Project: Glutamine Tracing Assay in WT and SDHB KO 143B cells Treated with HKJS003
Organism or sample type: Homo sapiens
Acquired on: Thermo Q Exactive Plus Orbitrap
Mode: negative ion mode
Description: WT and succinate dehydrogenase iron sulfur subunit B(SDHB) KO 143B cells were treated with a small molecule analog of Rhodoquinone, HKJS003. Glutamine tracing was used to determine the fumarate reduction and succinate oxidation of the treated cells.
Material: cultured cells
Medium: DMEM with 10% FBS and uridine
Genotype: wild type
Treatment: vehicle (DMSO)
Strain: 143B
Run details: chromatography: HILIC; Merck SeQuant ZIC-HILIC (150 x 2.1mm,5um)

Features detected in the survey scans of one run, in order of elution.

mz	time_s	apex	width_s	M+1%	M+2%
195.052	951	6.7e4	13	-	-
134.054	951	6.3e4	12	-	-
226.110	951	6.1e4	10	-	-
201.041	951	6.1e4	10	-	-
195.067	951	5.7e4	10	-	-
170.072	951	5.6e4	7	-	-
122.071	953	9.4e4	36	-	-
111.008	954	7.4e4	48	-	-
106.043	956	9.4e4	9	-	-
139.061	956	6.4e4	7	-	-
188.046	957	9.7e4	49	-	-
145.040	957	9.3e4	26	-	-
174.030	957	9.0e4	16	-	-
131.043	957	8.4e4	13	-	-
204.052	957	8.0e4	17	-	-
154.959	957	7.8e4	9	-	-
203.068	957	7.0e4	10	-	-
171.030	957	7.0e4	9	-	-
149.071	957	6.8e4	16	-	-
166.025	957	6.6e4	6	-	-
235.084	957	6.5e4	13	-	-
165.030	957	6.3e4	13	-	-
122.043	957	5.7e4	7	-	-
240.100	957	5.7e4	19	-	-
132.031	959	9.1e4	27	-	-
130.050	959	8.2e4	12	-	-
209.068	959	7.3e4	40	-	-
186.042	961	9.8e4	39	-	-
121.059	961	7.9e4	12	-	-
192.041	961	7.8e4	10	-	-
123.067	961	7.5e4	12	-	-
180.989	961	6.2e4	10	-	-
117.020	963	3.2e5	7	-	-
215.057	963	1.0e5	43	-	-
92.013	963	9.3e4	23	-	-
158.054	963	9.1e4	48	-	-
119.043	963	8.9e4	32	-	-
187.081	963	8.0e4	19	-	-
134.054	963	8.0e4	12	-	-
95.060	963	7.6e4	40	-	-
156.066	963	7.1e4	72	-	-
147.019	963	6.2e4	7	-	-
150.001	963	6.2e4	17	-	-
161.035	963	5.7e4	12	-	-
194.057	964	1.1e5	32	-	-
190.081	964	9.4e4	14	-	-
181.072	964	9.3e4	20	-	-
149.082	964	8.9e4	26	-	-
176.065	964	8.8e4	35	-	-
175.025	964	8.6e4	7	-	-
231.100	964	7.5e4	36	-	-
162.041	964	7.5e4	7	-	-
233.068	964	7.1e4	22	-	-
221.104	964	6.1e4	6	-	-
247.095	964	5.5e4	4	-	-
83.049	966	6.7e4	20	-	-
90.922	967	5.8e4	14	-	-
136.039	970	1.1e5	147	-	-
117.020	972	2.9e5	7	-	-
149.071	972	6.4e4	16	-	-
102.018	973	7.6e4	22	-	-
211.134	973	6.5e4	14	-	-
163.069	973	5.9e4	7	-	-
125.060	974	8.1e4	81	-	-
156.066	974	6.5e4	9	-	-
150.001	976	7.4e4	13	-	-
117.020	977	3.2e5	4	-	-
130.050	979	7.1e4	6	-	-
140.965	979	7.0e4	14	-	-
147.019	979	7.0e4	6	-	-
188.082	979	5.8e4	9	-	-
158.943	983	5.6e4	6	-	-
117.020	986	3.4e5	7	-	-
